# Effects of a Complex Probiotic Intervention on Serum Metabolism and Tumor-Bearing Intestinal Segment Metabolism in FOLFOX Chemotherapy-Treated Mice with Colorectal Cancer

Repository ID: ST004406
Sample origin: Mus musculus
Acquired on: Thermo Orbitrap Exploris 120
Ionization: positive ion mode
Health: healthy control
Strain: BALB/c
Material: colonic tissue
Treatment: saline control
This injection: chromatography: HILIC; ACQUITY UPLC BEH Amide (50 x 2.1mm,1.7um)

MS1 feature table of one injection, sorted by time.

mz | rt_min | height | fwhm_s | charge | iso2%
525.332 | 1.87 | 2.6e6 | 3 | - | -
1069.716 | 1.87 | 2.5e6 | 2 | - | -
470.383 | 1.87 | 2.5e6 | 4 | - | -
1071.733 | 1.87 | 2.5e6 | 2 | - | -
947.644 | 1.87 | 2.3e6 | 3 | - | -
534.355 | 1.87 | 2.2e6 | 3 | - | -
1067.702 | 1.87 | 1.8e6 | 3 | 1 | -
535.356 | 1.87 | 1.4e6 | 3 | - | -
973.662 | 1.87 | 1.0e6 | 5 | - | -
131.094 | 1.87 | 1.0e6 | 4 | - | -
945.627 | 1.87 | 8.0e5 | 5 | - | -
788.544 | 1.87 | 5.1e5 | 3 | - | -
166.051 | 1.87 | 4.8e5 | 4 | - | -
490.351 | 1.87 | 3.9e5 | 3 | - | -
554.360 | 1.89 | 2.8e6 | 3 | - | -
532.338 | 1.89 | 2.3e6 | 3 | - | -
1033.717 | 1.89 | 2.3e6 | 3 | - | -
580.408 | 1.89 | 1.8e6 | 3 | - | -
790.557 | 1.89 | 8.8e5 | 4 | - | -
130.590 | 1.89 | 5.4e5 | 3 | - | -
840.574 | 1.89 | 4.4e5 | 4 | - | -
111.091 | 1.89 | 2.5e5 | 34 | - | -
706.378 | 1.90 | 2.8e6 | 3 | - | -
353.232 | 1.90 | 2.8e6 | 3 | - | -
466.352 | 1.90 | 2.2e6 | 3 | 1 | -
1041.684 | 1.90 | 1.6e6 | 2 | - | -
548.313 | 1.90 | 1.4e6 | 3 | - | -
468.368 | 1.90 | 1.4e6 | 3 | - | -
530.323 | 1.90 | 1.1e6 | 3 | - | -
314.232 | 1.90 | 6.7e5 | 3 | - | -
237.123 | 1.90 | 5.7e5 | 5 | - | -
575.124 | 1.91 | 2.9e6 | 10 | - | -
786.402 | 1.91 | 1.5e6 | 3 | 1 | -
732.394 | 1.91 | 8.6e5 | 3 | - | -
764.420 | 1.92 | 2.4e6 | 3 | - | -
124.086 | 1.92 | 1.8e6 | 3 | - | -
772.387 | 1.92 | 6.5e5 | 3 | - | -
574.316 | 1.92 | 6.5e5 | 3 | - | -
341.305 | 1.92 | 5.3e5 | 3 | - | -
138.054 | 1.92 | 3.2e5 | 8 | - | -
127.095 | 1.93 | 8.5e5 | 4 | - | -
516.305 | 1.94 | 2.4e6 | 3 | - | -
532.279 | 1.94 | 1.9e6 | 3 | - | -
520.280 | 1.94 | 1.9e6 | 3 | - | -
566.428 | 1.94 | 1.3e6 | 3 | - | -
295.165 | 1.94 | 3.3e5 | 5 | - | -
518.265 | 1.95 | 1.5e6 | 3 | - | -
528.343 | 1.95 | 1.5e6 | 3 | - | -
138.043 | 1.95 | 1.4e6 | 5 | - | -
267.134 | 1.95 | 1.0e6 | 3 | - | -
544.316 | 1.95 | 9.5e5 | 3 | - | -
188.128 | 1.95 | 7.6e5 | 5 | - | -
285.083 | 1.95 | 7.5e5 | 3 | - | -
170.117 | 1.95 | 7.4e5 | 4 | - | -
485.234 | 1.95 | 6.4e5 | 3 | - | -
576.127 | 1.95 | 6.2e5 | 9 | - | -
492.344 | 1.96 | 1.2e6 | 3 | - | -
512.371 | 1.96 | 8.2e5 | 3 | - | -
516.341 | 1.96 | 8.1e5 | 3 | - | -
275.142 | 1.96 | 7.4e5 | 3 | - | -
120.591 | 1.96 | 6.9e5 | 3 | - | -
377.145 | 1.96 | 5.9e5 | 3 | - | -
811.603 | 1.96 | 3.3e5 | 5 | - | -
300.216 | 1.96 | 3.1e5 | 3 | - | -
500.272 | 1.96 | 1.9e5 | 3 | - | -
492.249 | 1.97 | 2.7e6 | 3 | 1 | -
490.291 | 1.97 | 2.0e6 | 3 | - | -
560.336 | 1.97 | 1.5e6 | 3 | 1 | -
540.413 | 1.97 | 1.3e6 | 3 | - | -
349.096 | 1.97 | 1.1e6 | 3 | - | -
540.364 | 1.97 | 5.3e5 | 2 | - | -
783.572 | 1.97 | 4.0e5 | 6 | - | -
705.584 | 1.97 | 3.5e5 | 4 | - | -
534.319 | 1.97 | 1.9e5 | 5 | - | -
438.377 | 1.97 | 1.5e5 | 6 | - | -
490.327 | 1.98 | 2.7e6 | 3 | 1 | -
412.305 | 1.98 | 2.3e6 | 3 | - | -
931.651 | 1.98 | 1.8e6 | 3 | - | -
124.039 | 1.98 | 1.1e6 | 2 | - | -
474.259 | 1.98 | 7.8e5 | 3 | - | -
917.595 | 1.98 | 7.3e5 | 4 | - | -
758.569 | 1.98 | 5.7e5 | 7 | - | -
448.317 | 1.98 | 5.3e5 | 3 | - | -
756.392 | 1.98 | 4.9e5 | 3 | - | -
135.003 | 1.98 | 2.5e5 | 5 | - | -
174.102 | 1.98 | 2.2e5 | 6 | - | -
452.312 | 1.99 | 2.6e6 | 3 | 1 | -
506.302 | 1.99 | 1.9e6 | 3 | - | -
288.217 | 1.99 | 1.6e6 | 3 | - | -
402.321 | 1.99 | 8.4e5 | 3 | - | -
784.584 | 1.99 | 4.6e5 | 6 | - | -
650.395 | 1.99 | 2.7e5 | 7 | 2 | -
137.040 | 1.99 | 2.5e5 | 5 | - | -
358.258 | 1.99 | 2.4e5 | 4 | - | -
210.110 | 1.99 | 2.2e5 | 7 | - | -
708.394 | 2.01 | 2.1e6 | 3 | 1 | -
734.569 | 2.01 | 1.2e6 | 4 | 1 | 12
905.636 | 2.01 | 7.7e5 | 3 | - | -
332.096 | 2.01 | 6.7e5 | 9 | - | -
380.131 | 2.01 | 5.8e5 | 7 | - | -
357.117 | 2.01 | 5.2e5 | 3 | - | -
486.294 | 2.01 | 4.8e5 | 3 | - | -
174.098 | 2.01 | 4.8e5 | 3 | - | -
120.102 | 2.01 | 4.1e5 | 16 | - | -
289.150 | 2.01 | 3.7e5 | 3 | - | -
199.999 | 2.01 | 3.1e5 | 7 | - | -
319.161 | 2.01 | 2.5e5 | 3 | - | -
808.585 | 2.01 | 2.5e5 | 8 | - | -
390.161 | 2.01 | 2.0e5 | 5 | - | -
199.180 | 2.01 | 1.5e5 | 21 | - | -
197.128 | 2.01 | 1.5e5 | 30 | - | -
492.285 | 2.02 | 2.9e6 | 3 | 1 | -
478.269 | 2.02 | 2.5e6 | 3 | 1 | -
314.146 | 2.02 | 8.9e5 | 11 | 1 | -
426.261 | 2.02 | 8.8e5 | 3 | - | -
422.303 | 2.02 | 6.2e5 | 3 | - | -
196.080 | 2.02 | 6.0e5 | 3 | - | -
730.376 | 2.02 | 5.7e5 | 3 | - | -
404.142 | 2.02 | 5.2e5 | 10 | - | -
512.335 | 2.02 | 4.3e5 | 3 | - | -
500.251 | 2.02 | 4.2e5 | 3 | - | -
552.402 | 2.02 | 3.8e5 | 2 | - | -
484.278 | 2.02 | 3.5e5 | 3 | - | -
212.054 | 2.02 | 2.5e5 | 3 | - | -
402.205 | 2.02 | 2.4e5 | 3 | - | -
538.350 | 2.02 | 2.1e5 | 3 | - | -
536.335 | 2.02 | 1.9e5 | 5 | - | -
165.102 | 2.02 | 1.8e5 | 34 | - | -
672.409 | 2.02 | 1.8e5 | 8 | 2 | -
410.290 | 2.02 | 1.7e5 | 3 | - | -
479.228 | 2.02 | 1.7e5 | 4 | - | -
426.298 | 2.03 | 2.8e6 | 3 | 1 | -
127.098 | 2.03 | 7.9e5 | 5 | - | -
128.143 | 2.03 | 7.6e5 | 20 | - | -
118.032 | 2.03 | 6.1e5 | 16 | - | -
374.229 | 2.03 | 5.3e5 | 3 | - | -
460.280 | 2.03 | 4.6e5 | 3 | - | -
382.147 | 2.03 | 3.4e5 | 9 | - | -
285.098 | 2.03 | 3.1e5 | 11 | - | -
341.143 | 2.03 | 2.5e5 | 4 | - | -
200.996 | 2.03 | 1.9e5 | 6 | - | -
332.218 | 2.04 | 1.7e6 | 5 | 1 | -
198.062 | 2.04 | 1.7e6 | 3 | 1 | -
526.387 | 2.04 | 9.0e5 | 3 | - | -
286.201 | 2.04 | 5.4e5 | 5 | - | -
113.071 | 2.04 | 2.9e5 | 21 | - | -
130.159 | 2.04 | 2.8e5 | 33 | - | -
186.112 | 2.04 | 2.6e5 | 4 | - | -
416.301 | 2.04 | 2.0e5 | 3 | - | -
370.174 | 2.04 | 2.0e5 | 4 | - | -
217.118 | 2.04 | 1.5e5 | 3 | - | -
227.175 | 2.04 | 1.4e5 | 7 | - | -
412.282 | 2.05 | 2.0e6 | 3 | 1 | -
107.049 | 2.05 | 5.3e5 | 21 | - | -
172.083 | 2.05 | 4.2e5 | 5 | - | -
374.290 | 2.05 | 3.5e5 | 4 | - | -
100.112 | 2.05 | 2.2e5 | 22 | - | -
354.200 | 2.05 | 2.1e5 | 4 | - | -
694.422 | 2.05 | 1.7e5 | 8 | - | -
302.207 | 2.05 | 1.6e5 | 4 | - | -
258.108 | 2.05 | 1.6e5 | 3 | - | -
512.371 | 2.06 | 7.6e5 | 3 | - | -
392.022 | 2.06 | 5.6e5 | 7 | - | -
376.047 | 2.06 | 4.1e5 | 9 | - | -
385.343 | 2.06 | 4.0e5 | 3 | - | -
562.349 | 2.06 | 3.7e5 | 3 | - | -
104.992 | 2.06 | 3.4e5 | 5 | - | -
541.339 | 2.06 | 2.6e5 | 3 | - | -
382.259 | 2.06 | 2.0e5 | 4 | - | -
313.052 | 2.06 | 1.7e5 | 10 | - | -
344.243 | 2.07 | 2.2e6 | 3 | 1 | -
383.327 | 2.07 | 1.1e6 | 3 | - | -
110.071 | 2.07 | 2.0e5 | 30 | - | -
168.065 | 2.07 | 1.7e5 | 21 | - | -
274.201 | 2.08 | 1.9e6 | 3 | 1 | 5
288.192 | 2.08 | 1.2e6 | 3 | - | -
177.066 | 2.08 | 4.0e5 | 22 | - | -
162.066 | 2.08 | 2.8e5 | 21 | - | -
101.107 | 2.08 | 2.4e5 | 19 | - | -
178.071 | 2.08 | 2.2e5 | 31 | - | -
329.026 | 2.08 | 1.5e5 | 10 | - | -
111.055 | 2.10 | 2.8e6 | 27 | 1 | -
152.057 | 2.10 | 1.8e6 | 3 | - | -
120.055 | 2.10 | 1.8e6 | 21 | 1 | -
108.055 | 2.10 | 1.4e6 | 18 | 1 | -
160.133 | 2.10 | 1.4e6 | 4 | 1 | -
274.274 | 2.10 | 7.5e5 | 34 | - | -
70.029 | 2.10 | 5.3e5 | 18 | - | -
273.048 | 2.10 | 5.0e5 | 4 | - | -
113.046 | 2.10 | 4.4e5 | 28 | - | -
257.074 | 2.10 | 3.7e5 | 3 | - | -
316.309 | 2.10 | 3.7e5 | 3 | - | -
123.055 | 2.10 | 2.8e5 | 11 | - | -
190.012 | 2.10 | 2.8e5 | 3 | - | -
174.038 | 2.10 | 2.6e5 | 3 | - | -
100.039 | 2.10 | 2.0e5 | 28 | - | -
677.376 | 2.10 | 2.0e5 | 3 | - | -
193.145 | 2.10 | 1.7e5 | 33 | - | -
103.050 | 2.10 | 1.6e5 | 10 | - | -
367.159 | 2.10 | 1.5e5 | 5 | - | -
